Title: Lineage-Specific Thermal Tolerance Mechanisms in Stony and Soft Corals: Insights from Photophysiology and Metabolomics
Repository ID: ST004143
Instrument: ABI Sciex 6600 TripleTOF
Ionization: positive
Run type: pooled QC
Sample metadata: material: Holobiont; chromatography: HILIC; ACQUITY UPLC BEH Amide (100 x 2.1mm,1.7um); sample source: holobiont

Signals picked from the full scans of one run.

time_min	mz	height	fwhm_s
0.28	125.082	1.4e7	7
0.33	778.226	3.3e6	3
0.33	776.229	3.3e6	3
0.33	856.185	1.6e6	3
0.35	799.316	8.8e6	2
0.36	943.357	1.1e7	3
0.36	957.374	6.1e6	3
0.36	947.353	5.5e6	3
0.36	899.331	5.1e6	3
0.36	630.241	4.9e6	3
0.36	209.056	4.6e6	3
0.36	237.087	2.7e6	2
0.37	697.257	1.5e7	3
0.37	448.183	1.5e7	3
0.37	832.326	1.3e7	3
0.37	636.254	1.1e7	3
0.37	836.320	1.1e7	3
0.37	414.127	1.0e7	3
0.37	464.166	7.0e6	3
0.37	711.273	6.0e6	3
0.37	760.268	5.9e6	6
0.37	729.262	5.1e6	3
0.37	523.204	4.9e6	3
0.37	1044.367	4.8e6	3
0.37	747.286	4.6e6	4
0.37	604.214	4.5e6	3
0.37	342.118	4.2e6	3
0.37	525.139	4.0e6	3
0.37	761.304	3.9e6	3
0.37	1058.385	3.9e6	5
0.37	434.168	3.8e6	5
0.37	534.220	3.0e6	3
0.37	505.193	2.7e6	4
0.37	783.381	2.4e6	3
0.37	885.316	1.7e6	5
0.38	928.320	1.3e7	3
0.38	622.237	1.0e7	4
0.38	423.188	1.0e7	3
0.38	509.188	9.2e6	3
0.38	443.178	7.9e6	3
0.38	1042.389	6.5e6	4
0.38	364.114	6.4e6	3
0.38	1014.358	4.8e6	4
0.38	376.162	4.6e6	5
0.38	427.183	4.2e6	4
0.38	490.194	4.1e6	3
0.38	689.279	3.7e6	3
0.38	896.333	3.4e6	7
0.38	346.103	3.3e6	3
0.38	1000.342	3.1e6	3
0.38	462.149	2.8e6	3
0.38	518.226	2.8e6	3
0.38	744.288	2.7e6	3
0.38	474.127	2.3e6	3
0.38	467.213	1.8e6	3
0.38	509.165	1.8e6	3
0.38	1153.421	1.4e6	3
0.38	532.241	1.0e6	3
0.39	1028.373	1.0e7	4
0.39	381.141	4.4e6	5
0.39	71.804	4.3e6	3
0.39	422.156	3.9e6	5
0.39	674.237	3.3e6	7
0.39	675.266	2.5e6	5
0.39	640.189	2.4e6	7
0.39	613.214	2.3e6	4
0.39	569.185	2.2e6	3
0.39	741.274	1.8e6	5
0.39	432.140	1.3e6	3
0.40	889.309	1.5e7	5
0.40	875.293	9.9e6	5
0.40	668.221	9.3e6	3
0.40	483.149	7.8e6	5
0.40	641.222	6.9e6	5
0.40	757.268	6.5e6	4
0.40	378.130	5.1e6	5
0.40	570.124	4.4e6	3
0.40	684.189	3.9e6	3
0.40	703.296	3.7e6	5
0.40	923.403	3.7e6	3
0.40	843.304	3.1e6	8
0.40	608.257	3.1e6	3
0.40	446.120	3.0e6	3
0.40	721.266	2.5e6	5
0.40	225.113	2.5e6	4
0.40	585.160	2.1e6	5
0.41	542.199	1.6e7	3
0.41	571.189	1.5e7	3
0.41	616.225	1.2e7	3
0.41	425.167	1.1e7	3
0.41	563.199	8.9e6	3
0.41	516.173	8.8e6	3
0.41	465.150	8.3e6	3
0.41	554.150	7.9e6	4
0.41	478.147	7.8e6	3
0.41	499.123	7.7e6	5
0.41	775.241	6.9e6	5
0.41	618.205	6.6e6	3
0.41	511.206	6.1e6	5
0.41	445.076	6.0e6	3
